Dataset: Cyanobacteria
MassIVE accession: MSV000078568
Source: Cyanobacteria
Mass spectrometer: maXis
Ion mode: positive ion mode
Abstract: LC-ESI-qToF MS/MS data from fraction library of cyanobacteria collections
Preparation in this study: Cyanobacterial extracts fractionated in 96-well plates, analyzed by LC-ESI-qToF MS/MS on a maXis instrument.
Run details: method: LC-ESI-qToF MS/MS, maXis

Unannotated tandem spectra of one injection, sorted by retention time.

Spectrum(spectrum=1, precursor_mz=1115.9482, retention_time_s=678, mzs=[572.6671,571.6613,570.6592,569.6539,457.4728,227.0557], intensities=[5,16,36,100,5,5])

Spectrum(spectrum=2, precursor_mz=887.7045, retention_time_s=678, mzs=[871.9523,611.5867,611.5439,610.5806,610.5357,609.5631,575.5374,551.4953,473.4581,467.7669,466.7557,339.3540,295.0787,227.0577], intensities=[42,57,71,59,69,34,34,59,45,32,100,39,32,58])

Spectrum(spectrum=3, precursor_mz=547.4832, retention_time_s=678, mzs=[545.6736,545.6250,544.6282,325.3091,323.3027,306.2853,305.2836,232.9445,194.1327,193.1049,192.9155,159.0437,137.0909,96.8771], intensities=[9,7,8,9,30,33,69,7,7,100,8,10,8,8])

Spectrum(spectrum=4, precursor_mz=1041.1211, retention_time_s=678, mzs=[907.2648,771.2137,585.8049,570.6598,569.6522,496.8159,495.8054,494.8027,493.7188,431.1213,363.1020,350.9939,227.0599,159.0386], intensities=[6,7,6,6,7,6,41,100,6,9,14,6,11,6])

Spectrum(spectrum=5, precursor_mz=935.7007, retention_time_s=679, mzs=[923.9741,882.9445,607.5524,585.5330,580.5443,579.5362,571.5015,558.4869,557.4801,540.4693,535.5201,534.5186,504.4920,503.4825], intensities=[29,24,26,31,27,100,24,27,26,28,41,75,32,45])

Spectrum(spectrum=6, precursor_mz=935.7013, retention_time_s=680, mzs=[934.0044,923.9690,585.5261,580.5431,579.5395,558.4852,557.4890,537.4831,534.5219,522.8479,504.4888,503.4857,499.4489,227.0583], intensities=[68,69,51,58,100,53,58,57,54,52,57,89,49,85])

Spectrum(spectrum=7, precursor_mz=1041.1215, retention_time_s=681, mzs=[907.2738,839.2341,771.2770,717.5637,658.5346,621.7868,496.8093,495.8076,494.8040,494.5994,431.1222,363.1018,348.3952,227.0588], intensities=[6,6,5,7,5,5,6,37,100,5,8,6,5,14])

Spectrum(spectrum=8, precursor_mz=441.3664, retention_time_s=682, mzs=[439.7155,438.7101,406.4137,405.1905,371.3339,362.2877,326.8872,322.9576,317.3755,315.3020,267.2619,230.8132,227.0688,211.0419], intensities=[75,100,5,7,11,5,5,6,5,6,6,5,5,6])

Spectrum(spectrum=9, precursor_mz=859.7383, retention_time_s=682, mzs=[697.5302,675.5279,569.6545,551.6568,499.1479,448.9271,442.5079,441.5070,438.7560,363.1003,357.3255,313.2780,311.3078,227.0614], intensities=[10,7,7,7,11,7,25,100,7,11,7,7,7,9])

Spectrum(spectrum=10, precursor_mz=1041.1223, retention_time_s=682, mzs=[976.3046,907.2512,771.2270,708.6848,644.5696,621.7735,569.6431,555.4885,496.8010,495.8049,494.7998,492.7988,363.1003,227.0589], intensities=[9,10,11,9,11,9,12,8,17,52,100,9,17,26])

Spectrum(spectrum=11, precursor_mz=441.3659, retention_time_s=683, mzs=[439.7148,438.7110,438.5229,430.2611,427.2188,416.3226,404.0011,390.3881,371.3344,321.2211,315.3095,303.3503,235.2411,227.0562], intensities=[76,100,4,5,5,5,5,5,6,4,4,4,4,6])

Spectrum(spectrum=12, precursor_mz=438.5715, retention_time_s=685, mzs=[435.4097,427.8653,406.9036,400.4755,395.3881,377.1709,361.3184,328.2421,321.3033,296.3625,202.9250,174.9359,145.0638,59.9744], intensities=[68,64,70,68,70,100,86,70,67,62,84,68,79,64])
